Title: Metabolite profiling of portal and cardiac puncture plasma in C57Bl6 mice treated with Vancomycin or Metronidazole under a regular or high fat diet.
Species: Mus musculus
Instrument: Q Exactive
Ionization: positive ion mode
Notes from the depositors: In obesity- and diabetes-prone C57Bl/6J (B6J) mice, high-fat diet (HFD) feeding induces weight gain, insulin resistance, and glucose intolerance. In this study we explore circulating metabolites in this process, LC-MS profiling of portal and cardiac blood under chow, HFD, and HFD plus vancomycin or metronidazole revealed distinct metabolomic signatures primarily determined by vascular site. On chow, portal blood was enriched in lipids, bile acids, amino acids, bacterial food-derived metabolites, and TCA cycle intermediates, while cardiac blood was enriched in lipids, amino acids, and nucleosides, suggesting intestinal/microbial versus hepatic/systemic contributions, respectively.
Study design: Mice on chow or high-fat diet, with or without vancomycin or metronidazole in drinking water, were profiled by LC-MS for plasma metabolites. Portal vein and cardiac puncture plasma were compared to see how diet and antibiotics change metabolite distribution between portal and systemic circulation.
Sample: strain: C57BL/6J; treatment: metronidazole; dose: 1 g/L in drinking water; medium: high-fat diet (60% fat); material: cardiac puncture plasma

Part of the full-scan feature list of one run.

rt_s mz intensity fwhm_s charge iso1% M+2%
147 683.127 2.3e5 7 - - -
150 682.121 2.5e5 7 - - -
150 216.194 1.3e6 7 1 15 -
150 170.117 9.4e5 11 1 9 5
150 274.199 6.1e5 8 1 18 -
150 86.096 5.5e5 11 - - -
150 258.095 2.9e5 14 - - -
151 260.053 2.2e5 7 - - -
152 269.184 6.3e5 23 - - -
152 188.127 4.7e5 11 - - -
152 200.091 2.1e5 20 - - -
152 123.054 2.0e5 11 - - -
153 463.853 2.8e5 13 - - -
153 151.005 9.4e5 20 - - -
153 223.025 7.1e5 20 - - -
153 295.045 2.7e5 17 - - -
153 174.086 2.2e5 11 - - -
154 242.173 2.9e5 12 - - -
154 372.124 2.7e5 14 - - -
154 251.183 8.2e5 15 - - -
154 165.057 2.4e5 11 - - -
155 171.075 1.1e6 15 - - -
155 172.059 2.9e5 4 - - -
155 332.252 7.6e5 18 - - -
155 461.855 3.3e5 11 - - -
155 157.035 2.7e5 14 - - -
155 319.126 2.3e5 14 1 25 -
156 156.101 1.8e6 17 1 10 -
156 247.053 1.5e6 9 1 11 -
156 114.029 5.4e5 14 - - -
156 250.986 3.8e5 55 - - -
156 177.090 8.9e5 8 - - -
156 128.106 5.0e5 14 - - -
156 260.184 2.7e5 10 - - -
156 288.079 3.2e5 8 1 11 -
156 196.153 2.8e5 15 - - -
156 172.077 9.0e5 3 - - -
156 499.054 2.7e5 55 - - -
157 86.096 6.8e5 4 - - -
158 173.068 1.5e6 11 - - -
158 334.073 3.4e5 7 1 21 -
158 128.045 2.9e6 5 - - -
158 715.057 4.8e5 55 - - -
158 497.057 2.0e5 55 - - -
158 142.097 2.2e5 8 - - -
159 174.074 7.5e5 11 - - -
159 128.106 4.2e5 8 - - -
159 117.090 3.4e5 15 - - -
160 179.127 1.2e6 14 - - -
160 172.064 1.1e6 3 - - -
160 113.034 1.1e6 6 - - -
160 172.063 1.0e6 9 - - -
160 717.054 2.9e5 52 - - -
160 193.142 1.7e6 14 - - -
160 228.158 2.8e5 13 - - -
160 158.091 6.2e5 11 1 7 -
160 444.053 3.3e5 54 - - -
160 336.050 2.9e5 55 - - -
160 195.083 2.5e5 12 - - -
160 501.051 2.2e5 50 - - -
160 709.066 2.7e5 54 - - -
161 172.083 2.0e5 1 - - -
161 128.045 2.4e6 2 1 6 -
161 172.078 8.0e5 6 - - -
161 186.086 4.2e5 11 1 7 -
162 711.063 4.8e5 55 1 12 -
162 156.076 2.4e5 11 - - -
162 194.080 2.5e6 12 - - -
162 200.127 3.4e5 14 - - -
162 74.096 7.6e5 5 - - -
162 210.169 2.6e5 14 - - -
162 244.062 2.3e5 47 - - -
163 113.034 1.1e6 3 - - -
163 219.075 1.0e6 14 - - -
163 713.060 6.1e5 55 - - -
163 221.091 3.2e5 13 1 16 -
163 132.101 1.4e6 3 - - -
163 784.658 3.1e5 10 - - -
163 172.064 5.9e5 4 - - -
165 260.076 2.2e5 16 - - -
165 174.111 4.3e5 15 1 12 -
166 234.086 8.4e5 16 - - -
166 172.080 3.5e5 10 - - -
166 273.096 2.6e5 15 - - -
166 74.060 6.6e5 3 - - -
168 243.096 8.8e5 20 1 11 -
168 74.096 7.2e5 10 - - -
168 74.060 7.2e5 2 - - -
168 128.053 4.8e5 6 1 13 -
169 263.104 5.0e5 16 - - -
169 233.090 6.4e5 12 - - -
169 218.059 3.6e5 18 - - -
169 186.111 2.4e5 14 - - -
169 157.024 2.0e5 15 - - -
169 74.060 7.0e5 6 1 4 -
169 259.187 3.2e5 11 - - -
170 247.106 1.9e6 14 - - -
170 131.044 2.3e5 14 - - -
170 237.168 3.2e5 18 - - -
172 294.138 8.2e5 15 1 10 -
172 700.566 2.7e5 17 - - -
173 181.052 8.1e5 19 - - -
173 249.081 6.8e5 17 - - -
173 248.109 2.7e5 14 - - -
173 165.111 8.0e5 16 - - -
173 338.047 5.3e5 55 - - -
173 128.053 5.2e5 13 - - -
173 266.057 3.0e5 15 - - -
175 137.070 2.8e5 11 1 12 -
175 81.033 3.4e5 9 - - -
176 182.138 1.9e5 16 - - -
176 76.271 2.9e5 2 - - -
176 144.981 2.4e5 1 - - -
177 448.048 2.3e5 55 - - -
178 446.051 3.5e5 55 - - -
178 114.037 5.1e5 8 - - -
179 221.120 6.8e5 18 1 9 -
179 337.173 4.2e5 20 - - -
179 99.043 5.0e5 21 1 8 -
180 117.054 8.6e5 22 - - -
180 81.033 5.2e5 18 - - -
180 340.044 4.0e5 56 - - -
180 369.185 1.9e5 21 - - -
181 133.049 2.3e5 21 - - -
181 262.036 2.1e5 10 - - -
182 86.096 3.4e5 6 - - -
183 348.124 3.5e5 18 - - -
183 86.096 4.2e5 2 1 6 -
183 91.021 3.2e5 11 - - -
184 245.075 2.9e6 22 - - -
184 97.039 3.7e5 13 - - -
184 160.132 3.0e5 17 - - -
184 285.045 2.1e5 54 - - -
184 128.045 4.2e5 17 - - -
185 76.384 2.2e5 13 - - -
186 347.121 1.8e6 19 - - -
186 246.078 3.0e5 21 - - -
187 208.096 2.3e5 13 - - -
188 171.050 2.4e5 17 - - -
188 76.384 2.3e5 3 - - -
188 86.096 5.3e5 5 - - -
188 203.076 5.3e5 17 - - -
189 114.037 4.9e5 7 - - -
189 111.055 6.9e5 11 - - -
190 76.384 2.6e5 3 - - -
190 270.187 3.3e5 19 - - -
192 224.090 3.4e5 10 - - -
192 269.184 2.2e6 19 - - -
192 131.117 1.0e6 19 - - -
192 251.101 5.1e5 13 - - -
192 212.163 7.4e5 18 - - -
192 76.271 5.6e5 23 - - -
192 194.047 3.4e5 10 - - -
192 686.511 2.3e5 4 1 40 -
192 76.382 2.0e5 4 - - -
192 100.075 1.1e6 16 - - -
193 287.214 6.0e5 19 - - -
193 86.096 4.7e5 8 - - -
193 160.096 1.9e6 9 1 9 -
193 331.268 3.6e5 19 - - -
194 709.448 2.2e5 14 - - -
194 76.272 7.5e5 19 - - -
195 708.445 5.1e5 14 - - -
195 668.453 5.0e5 25 1 44 -
195 291.168 2.6e6 17 1 18 2
195 223.152 6.2e5 20 - - -
195 76.384 3.0e5 4 - - -
195 142.085 2.1e5 14 - - -
196 731.521 5.7e5 14 1 42 -
197 76.271 5.5e5 7 - - -
198 76.383 2.7e5 2 - - -
199 74.351 3.3e5 3 - - -
200 74.350 2.2e5 3 - - -
200 114.091 4.4e5 3 - - -
201 668.181 2.7e5 10 - - -
201 632.166 2.3e6 12 1 47 11
201 614.176 1.0e6 9 - - -
201 654.147 5.0e5 12 - - -
201 657.198 4.7e5 9 1 45 13
201 619.158 2.8e5 9 - - -
201 125.090 2.7e5 12 - - -
201 74.351 4.1e5 2 - - -
202 678.170 1.9e5 9 - - -
202 114.091 7.6e5 2 - - -
202 684.137 5.6e5 8 - - -
202 615.179 3.6e5 9 - - -
202 649.168 2.2e5 9 - - -
202 618.177 1.2e6 10 1 16 -
202 611.245 3.9e5 8 1 42 -
202 144.981 3.3e5 12 - - -
202 648.160 2.1e5 8 - - -
203 199.143 1.2e6 16 - - -
203 74.351 4.3e5 2 - - -
203 654.126 3.8e5 11 1 40 -
203 686.135 2.0e5 8 - - -
203 700.132 5.6e5 8 1 45 33
203 631.157 4.7e5 14 - - -
203 76.272 4.2e5 3 - - -
203 74.350 2.7e5 2 - - -
203 652.148 1.9e6 11 1 38 -
